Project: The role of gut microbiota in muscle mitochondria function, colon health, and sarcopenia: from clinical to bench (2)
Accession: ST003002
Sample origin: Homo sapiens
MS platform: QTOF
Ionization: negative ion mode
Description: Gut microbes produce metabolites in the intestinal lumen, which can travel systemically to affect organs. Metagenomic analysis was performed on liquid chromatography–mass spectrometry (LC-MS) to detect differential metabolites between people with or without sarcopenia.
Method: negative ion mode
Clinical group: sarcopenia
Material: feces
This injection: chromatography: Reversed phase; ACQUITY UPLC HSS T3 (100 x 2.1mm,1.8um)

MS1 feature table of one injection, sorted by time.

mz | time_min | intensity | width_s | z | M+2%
370.147 | 3.25 | 8.8e2 | 3 | - | -
343.129 | 3.25 | 8.5e2 | 3 | - | -
428.076 | 3.25 | 7.7e2 | 3 | - | -
197.118 | 3.25 | 4.6e2 | 2 | - | -
437.053 | 3.25 | 4.4e2 | 2 | - | -
383.141 | 3.25 | 4.2e2 | 2 | - | -
443.164 | 3.25 | 3.6e2 | 2 | - | -
167.035 | 3.26 | 2.7e2 | 2 | - | -
305.069 | 3.26 | 7.3e2 | 2 | - | -
333.134 | 3.26 | 5.5e2 | 3 | - | -
357.213 | 3.27 | 5.8e2 | 4 | - | -
134.038 | 3.27 | 3.4e2 | 2 | - | -
232.975 | 3.27 | 3.2e2 | 8 | - | -
203.092 | 3.28 | 5.9e2 | 3 | - | -
243.081 | 3.28 | 4.9e2 | 2 | - | -
330.202 | 3.28 | 3.3e2 | 3 | - | -
210.900 | 3.28 | 2.7e2 | 3 | - | -
381.191 | 3.29 | 8.0e2 | 2 | - | -
254.949 | 3.29 | 4.0e2 | 11 | - | -
145.862 | 3.29 | 3.6e2 | 14 | - | -
217.107 | 3.31 | 1.1e3 | 4 | - | -
245.895 | 3.31 | 4.0e2 | 22 | - | -
194.956 | 3.31 | 3.5e2 | 6 | - | -
269.102 | 3.31 | 8.0e2 | 2 | - | -
130.943 | 3.31 | 3.1e2 | 4 | - | -
201.025 | 3.31 | 2.7e2 | 4 | - | -
430.043 | 3.32 | 4.0e2 | 2 | - | -
119.037 | 3.32 | 3.0e2 | 9 | - | -
451.218 | 3.33 | 5.8e2 | 3 | - | -
256.821 | 3.33 | 2.8e2 | 5 | - | -
201.889 | 3.34 | 7.2e2 | 29 | - | -
243.897 | 3.34 | 7.0e2 | 29 | - | -
227.129 | 3.34 | 6.8e2 | 3 | - | -
137.025 | 3.34 | 6.1e2 | 4 | - | -
203.886 | 3.34 | 4.9e2 | 28 | - | -
633.247 | 3.34 | 4.6e2 | 2 | - | -
167.909 | 3.34 | 3.3e2 | 4 | - | -
85.066 | 3.34 | 3.0e2 | 3 | - | -
157.863 | 3.35 | 2.8e2 | 7 | - | -
253.108 | 3.37 | 3.4e2 | 2 | - | -
277.155 | 3.38 | 6.0e2 | 5 | - | -
221.045 | 3.39 | 6.3e2 | 2 | - | -
199.097 | 3.39 | 5.4e2 | 59 | - | -
197.903 | 3.39 | 5.3e2 | 41 | - | -
583.238 | 3.39 | 5.2e2 | 3 | - | -
514.892 | 3.39 | 2.7e2 | 5 | - | -
362.145 | 3.40 | 6.0e2 | 2 | - | -
184.884 | 3.40 | 4.9e2 | 15 | - | -
165.912 | 3.40 | 4.9e2 | 31 | - | -
185.875 | 3.40 | 3.3e2 | 21 | - | -
432.980 | 3.40 | 8.0e2 | 2 | - | -
458.001 | 3.40 | 7.8e2 | 3 | - | -
459.997 | 3.40 | 7.7e2 | 3 | - | -
430.982 | 3.40 | 4.2e2 | 2 | - | -
181.937 | 3.40 | 3.4e2 | 4 | - | -
585.324 | 3.41 | 9.0e2 | 3 | - | -
201.113 | 3.41 | 8.5e2 | 21 | - | -
239.060 | 3.42 | 5.7e2 | 2 | - | -
698.334 | 3.42 | 4.3e2 | 2 | - | -
201.025 | 3.42 | 3.8e2 | 6 | - | -
85.066 | 3.43 | 4.9e2 | 2 | - | -
184.883 | 3.43 | 4.0e2 | 18 | - | -
220.847 | 3.43 | 3.8e2 | 10 | - | -
185.082 | 3.43 | 2.8e2 | 5 | - | -
194.956 | 3.44 | 3.3e2 | 6 | - | -
393.893 | 3.44 | 3.3e2 | 14 | - | -
198.907 | 3.45 | 5.5e2 | 32 | - | -
230.140 | 3.45 | 5.8e2 | 2 | - | -
267.087 | 3.45 | 5.6e2 | 2 | - | -
501.160 | 3.46 | 1.0e3 | 3 | - | -
545.150 | 3.46 | 3.9e2 | 2 | - | -
173.081 | 3.46 | 3.6e2 | 13 | - | -
375.108 | 3.47 | 9.6e2 | 4 | - | -
261.133 | 3.47 | 3.3e2 | 5 | - | -
182.083 | 3.48 | 8.8e2 | 4 | - | -
469.080 | 3.48 | 3.4e2 | 3 | - | -
411.083 | 3.48 | 3.3e2 | 2 | - | -
186.882 | 3.48 | 2.7e2 | 13 | - | -
171.066 | 3.49 | 4.7e2 | 6 | - | -
438.103 | 3.49 | 4.1e2 | 4 | - | -
1036.991 | 3.49 | 3.0e2 | 10 | - | -
127.077 | 3.50 | 5.8e2 | 6 | - | -
227.129 | 3.50 | 4.4e2 | 3 | - | -
151.040 | 3.50 | 3.6e2 | 4 | - | -
523.217 | 3.50 | 1.3e3 | 3 | 1 | -
223.845 | 3.50 | 7.7e2 | 28 | - | -
203.129 | 3.50 | 4.5e2 | 3 | - | -
171.103 | 3.50 | 2.6e2 | 5 | - | -
181.050 | 3.51 | 4.5e2 | 3 | - | -
443.250 | 3.52 | 4.7e2 | 3 | - | -
198.808 | 3.52 | 3.9e2 | 3 | - | -
369.887 | 3.53 | 2.7e2 | 5 | - | -
358.198 | 3.54 | 1.2e3 | 5 | - | -
239.092 | 3.54 | 9.3e2 | 4 | - | -
541.182 | 3.54 | 8.5e2 | 3 | - | -
144.046 | 3.54 | 3.6e2 | 2 | - | -
568.201 | 3.55 | 9.7e2 | 3 | - | -
97.961 | 3.55 | 3.0e2 | 4 | - | -
215.092 | 3.55 | 5.1e2 | 4 | - | -
181.839 | 3.55 | 4.5e2 | 22 | - | -
